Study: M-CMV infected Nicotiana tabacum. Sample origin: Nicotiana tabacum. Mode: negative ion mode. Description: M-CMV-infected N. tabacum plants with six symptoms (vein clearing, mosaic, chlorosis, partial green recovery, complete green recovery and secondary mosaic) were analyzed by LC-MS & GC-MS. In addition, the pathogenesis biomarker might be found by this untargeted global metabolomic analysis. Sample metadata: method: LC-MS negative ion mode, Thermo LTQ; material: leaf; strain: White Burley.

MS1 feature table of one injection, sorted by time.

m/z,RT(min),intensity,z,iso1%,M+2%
419.0,4.63,6.4e2,-,-,-
517.5,4.63,6.2e2,-,-,-
691.8,4.63,5.7e2,-,-,-
365.3,4.63,5.7e2,-,-,-
606.8,4.63,5.4e2,-,-,-
534.6,4.63,4.9e2,-,-,-
197.1,4.64,1.9e3,-,-,-
315.1,4.64,9.0e2,-,-,-
647.4,4.64,7.7e2,-,-,-
402.1,4.64,6.8e2,-,-,-
373.3,4.64,5.5e2,-,-,-
666.9,4.64,5.2e2,-,-,-
518.6,4.64,5.2e2,-,-,-
228.9,4.65,2.8e3,-,-,-
282.5,4.65,1.3e3,-,-,-
289.0,4.65,8.1e2,-,-,-
381.1,4.65,5.0e2,-,-,-
127.0,4.65,2.7e3,-,-,-
323.2,4.65,2.4e3,1,26,-
705.1,4.65,8.3e2,-,-,-
378.8,4.65,8.1e2,-,-,-
351.3,4.65,7.7e2,-,-,-
348.6,4.65,6.9e2,-,-,-
578.4,4.65,6.2e2,-,-,-
560.5,4.65,6.0e2,-,-,-
669.6,4.65,5.2e2,-,-,-
736.7,4.65,5.0e2,-,-,-
202.1,4.65,4.8e2,-,-,-
174.2,4.66,2.4e3,-,-,-
715.1,4.66,1.5e3,-,-,-
393.1,4.66,1.4e3,-,-,-
370.6,4.66,1.2e3,-,-,-
429.2,4.66,6.3e2,-,-,-
641.5,4.66,5.8e2,-,-,-
385.3,4.66,5.4e2,-,-,-
714.2,4.66,5.3e2,-,-,-
808.5,4.66,5.0e2,1,57,-
507.2,4.66,4.9e2,-,-,-
357.3,4.67,2.0e3,1,36,-
369.2,4.67,9.1e2,-,-,-
564.3,4.67,7.6e2,-,-,-
611.4,4.67,5.7e2,-,-,-
176.2,4.67,5.7e2,-,-,-
298.3,4.67,5.7e2,-,-,-
608.9,4.67,5.4e2,-,-,-
445.0,4.67,4.8e2,-,-,-
747.3,4.68,1.7e3,1,52,27
307.1,4.68,1.3e3,-,-,-
334.5,4.68,1.3e3,-,-,-
575.4,4.68,6.5e2,-,-,-
337.2,4.68,5.9e2,-,-,-
687.3,4.68,5.4e2,-,-,-
404.1,4.68,5.1e2,-,-,-
751.9,4.68,5.0e2,-,-,-
464.5,4.68,4.9e2,-,-,-
555.3,4.69,2.2e3,-,-,-
661.2,4.69,1.5e3,1,34,-
217.1,4.69,1.4e3,-,-,-
247.1,4.69,7.1e2,-,-,-
463.3,4.69,6.5e2,-,-,-
642.6,4.69,4.9e2,-,-,-
209.1,4.70,4.2e3,1,17,-
239.1,4.70,1.5e3,-,-,-
666.6,4.70,7.7e2,-,-,-
660.4,4.70,7.4e2,-,-,-
684.6,4.70,6.4e2,1,55,-
608.1,4.70,6.3e2,-,-,-
605.0,4.70,6.0e2,-,-,-
665.4,4.70,6.0e2,-,-,-
240.2,4.70,5.1e2,-,-,-
516.2,4.70,5.1e2,-,-,-
732.7,4.70,4.9e2,-,-,-
847.9,4.70,4.8e2,-,-,-
738.4,4.70,1.2e3,-,-,-
319.6,4.70,8.6e2,-,-,-
489.3,4.70,7.5e2,-,-,-
440.3,4.70,5.8e2,-,-,-
258.3,4.70,5.3e2,-,-,-
399.1,4.70,5.1e2,-,-,-
591.3,4.70,5.0e2,-,-,-
178.3,4.71,1.7e3,-,-,-
339.2,4.71,1.2e3,-,-,-
212.2,4.71,1.1e3,-,-,-
695.1,4.71,8.0e2,-,-,-
396.3,4.71,6.1e2,-,-,-
565.1,4.71,5.8e2,-,-,-
144.2,4.72,2.9e3,-,-,-
499.4,4.72,1.4e3,1,49,-
597.4,4.72,8.6e2,-,-,-
508.2,4.72,7.0e2,-,-,-
517.3,4.72,6.7e2,-,-,-
539.5,4.72,6.3e2,-,-,-
671.0,4.72,6.0e2,-,-,-
441.3,4.72,6.0e2,-,-,-
417.0,4.72,5.5e2,-,-,-
476.4,4.72,5.4e2,-,-,-
607.1,4.72,5.2e2,-,-,-
878.2,4.72,5.1e2,-,-,-
715.1,4.73,2.7e3,1,44,-
599.4,4.73,1.8e3,1,40,25
